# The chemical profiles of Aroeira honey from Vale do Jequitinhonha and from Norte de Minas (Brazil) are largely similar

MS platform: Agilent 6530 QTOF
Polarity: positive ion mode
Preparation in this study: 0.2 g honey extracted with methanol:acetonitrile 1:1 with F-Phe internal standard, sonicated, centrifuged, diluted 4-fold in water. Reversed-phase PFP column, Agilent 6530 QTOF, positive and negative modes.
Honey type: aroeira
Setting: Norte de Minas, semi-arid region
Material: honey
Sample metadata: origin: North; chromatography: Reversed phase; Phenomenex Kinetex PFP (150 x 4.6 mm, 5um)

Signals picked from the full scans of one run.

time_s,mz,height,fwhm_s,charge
268,277.144,9.8e2,5,-
269,441.296,1.0e3,5,-
270,193.931,1.1e3,11,-
270,145.050,1.0e3,8,-
270,132.103,1.7e3,13,-
270,230.139,1.1e3,7,-
271,279.160,1.9e3,31,-
271,392.289,1.0e3,35,-
271,100.957,1.7e3,23,-
271,273.184,1.0e3,44,-
272,137.964,1.4e3,6,-
272,353.303,1.2e3,7,-
272,243.942,1.1e3,14,-
272,258.133,1.0e3,6,-
272,270.967,1.0e3,6,-
272,170.996,1.5e3,16,-
273,316.994,1.2e3,21,-
274,345.137,1.2e3,7,-
274,198.932,1.1e3,19,-
275,229.155,2.8e3,14,-
275,125.928,1.9e3,6,-
275,152.982,1.2e3,8,-
275,114.949,1.2e3,20,-
275,105.071,1.0e3,11,-
276,122.097,2.9e3,4,-
276,109.944,2.0e3,3,-
276,109.102,1.5e3,7,-
276,179.069,1.1e3,4,-
276,111.045,1.3e3,18,-
278,269.106,2.2e3,7,1
278,166.961,1.4e3,4,-
279,241.944,2.0e3,62,-
279,133.928,1.8e3,24,-
280,141.004,1.2e3,13,-
280,316.993,1.0e3,12,-
280,124.040,1.0e3,6,-
282,441.804,1.7e3,11,-
283,193.931,1.1e3,16,-
283,129.055,9.8e2,19,-
283,134.942,1.2e3,8,-
283,132.101,1.1e3,4,-
284,295.160,1.4e3,13,-
284,353.304,1.3e3,13,-
285,122.968,1.7e3,26,-
285,182.080,1.1e3,11,-
285,135.081,1.1e3,3,-
285,280.119,2.6e3,18,-
286,328.130,2.0e3,24,-
286,166.960,1.6e3,17,-
287,110.010,1.5e3,18,-
287,194.081,1.0e3,4,-
287,141.003,1.3e3,4,-
288,298.129,1.8e3,20,-
288,278.149,1.2e3,10,-
288,127.072,1.2e3,17,-
288,179.072,1.1e3,7,-
288,345.138,4.1e3,27,-
288,122.054,1.1e3,12,-
289,230.140,2.7e3,25,-
290,120.908,1.0e3,29,-
291,237.088,3.7e3,9,1
292,346.139,1.2e3,8,-
292,236.150,1.1e3,37,-
292,148.040,1.7e3,5,-
292,137.964,1.6e3,13,-
293,308.113,3.4e3,29,-
293,295.158,1.5e3,6,-
293,128.049,1.2e3,10,-
293,142.123,1.2e3,9,-
293,126.949,1.1e3,19,-
293,104.107,1.0e3,9,-
294,366.116,2.5e3,23,-
294,170.998,1.6e3,9,-
294,382.151,1.2e3,4,-
294,219.047,1.0e3,6,-
295,128.071,2.5e3,7,-
295,149.063,1.3e3,4,-
295,265.026,1.3e3,4,-
295,216.123,1.0e3,22,-
296,425.195,9.8e2,4,-
296,309.120,9.8e2,4,-
296,166.957,1.6e3,5,-
296,353.305,1.3e3,4,-
297,132.102,2.8e3,10,-
297,311.117,1.3e3,5,-
297,226.044,1.3e3,6,-
298,300.144,2.6e3,15,-
298,232.134,2.3e3,8,1
298,315.155,1.1e3,3,-
298,107.050,3.2e3,8,-
298,279.160,1.7e3,8,-
298,122.097,1.7e3,5,-
298,109.944,1.5e3,5,-
298,127.074,1.4e3,6,-
298,283.135,1.1e3,12,-
298,174.992,1.0e3,15,-
299,121.030,2.9e3,11,-
299,220.029,2.0e3,9,-
299,118.065,3.1e3,7,-
299,297.239,2.0e3,8,-
